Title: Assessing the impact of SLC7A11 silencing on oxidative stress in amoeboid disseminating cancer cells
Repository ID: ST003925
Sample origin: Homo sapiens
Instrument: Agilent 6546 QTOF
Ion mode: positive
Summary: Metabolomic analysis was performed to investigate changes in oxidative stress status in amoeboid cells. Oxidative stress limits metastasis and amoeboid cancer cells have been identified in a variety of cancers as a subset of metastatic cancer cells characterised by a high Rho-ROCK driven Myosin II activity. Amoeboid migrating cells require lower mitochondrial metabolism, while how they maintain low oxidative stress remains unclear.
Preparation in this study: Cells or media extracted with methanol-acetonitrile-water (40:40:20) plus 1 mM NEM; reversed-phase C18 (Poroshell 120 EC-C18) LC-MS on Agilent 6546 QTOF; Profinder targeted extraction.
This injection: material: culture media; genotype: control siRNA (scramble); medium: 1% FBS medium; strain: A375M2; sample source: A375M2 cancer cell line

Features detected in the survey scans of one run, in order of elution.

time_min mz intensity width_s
6.89 329.140 6.2e3 5
6.89 654.767 5.4e3 10
6.89 462.840 5.4e3 12
6.89 485.097 5.3e3 6
6.90 239.101 2.9e4 7
6.90 285.164 2.8e4 8
6.90 242.915 2.3e4 11
6.90 170.048 2.0e4 12
6.90 434.843 1.5e4 11
6.90 183.111 1.5e4 7
6.90 440.859 1.1e4 9
6.90 295.067 1.0e4 5
6.90 198.961 6.3e3 22
6.90 170.057 6.1e3 6
6.90 594.839 6.0e3 10
6.90 214.927 5.8e3 10
6.90 646.142 5.4e3 7
6.90 594.209 5.4e3 6
6.92 267.143 1.9e4 6
6.92 204.133 1.8e4 5
6.92 137.045 1.3e4 6
6.92 316.134 1.1e4 18
6.92 361.982 5.3e3 9
6.94 112.050 3.5e4 4
6.94 290.121 1.7e4 4
6.94 374.913 1.3e4 24
6.94 312.103 9.8e3 5
6.94 220.035 9.0e3 6
6.94 285.103 7.1e3 8
6.95 351.120 3.3e4 6
6.95 238.117 2.7e4 6
6.95 482.214 2.0e4 6
6.95 226.043 1.6e4 6
6.95 532.193 1.4e4 4
6.95 363.152 1.4e4 4
6.95 417.971 1.3e4 6
6.95 385.133 1.2e4 4
6.95 220.026 1.2e4 6
6.95 466.237 8.2e3 6
6.95 302.121 6.8e3 7
6.95 258.130 6.4e3 7
6.95 113.070 6.1e3 13
6.95 335.142 6.0e3 4
6.95 266.111 5.9e3 11
6.95 549.064 5.7e3 6
6.95 380.011 5.4e3 4
6.97 284.122 2.2e4 8
6.97 260.195 2.1e4 5
6.97 117.056 2.0e4 5
6.97 401.098 1.6e4 5
6.97 427.179 1.4e4 7
6.97 108.080 1.2e4 6
6.97 137.086 1.1e4 6
6.97 585.092 7.8e3 4
6.97 230.137 7.4e3 19
6.97 135.067 7.4e3 6
6.97 607.984 7.1e3 6
6.97 288.105 6.4e3 6
6.99 199.052 2.3e4 6
6.99 247.073 1.9e4 6
6.99 579.985 1.7e4 7
6.99 410.039 1.5e4 7
6.99 404.024 1.4e4 7
6.99 449.161 1.3e4 8
6.99 601.966 1.3e4 7
6.99 330.200 1.3e4 6
6.99 586.001 1.2e4 7
6.99 320.071 9.4e3 6
6.99 524.188 8.6e3 6
6.99 122.026 8.1e3 7
6.99 151.982 7.4e3 6
6.99 607.978 6.0e3 5
6.99 126.000 5.8e3 5
6.99 491.141 5.8e3 5
6.99 623.949 5.7e3 5
6.99 777.927 5.4e3 6
7.00 169.096 3.5e4 5
7.00 288.073 1.0e4 5
7.00 201.068 9.3e3 6
7.00 357.185 6.1e3 4
7.00 120.010 6.0e3 5
7.00 217.061 5.2e3 4
7.02 675.138 8.1e3 4
7.02 213.085 6.3e3 8
7.02 151.047 5.6e3 10
7.04 441.162 3.3e4 5
7.04 143.080 3.3e4 8
7.04 581.184 3.1e4 4
7.04 508.013 2.7e4 7
7.04 355.141 2.4e4 5
7.04 276.093 2.3e4 7
7.04 304.148 1.8e4 5
7.04 492.046 1.8e4 5
7.04 254.111 1.6e4 7
7.04 174.123 1.4e4 4
7.04 661.994 1.3e4 6
7.04 182.043 1.3e4 8
7.04 683.974 1.2e4 7
7.04 210.104 1.2e4 7
7.04 249.053 1.2e4 7
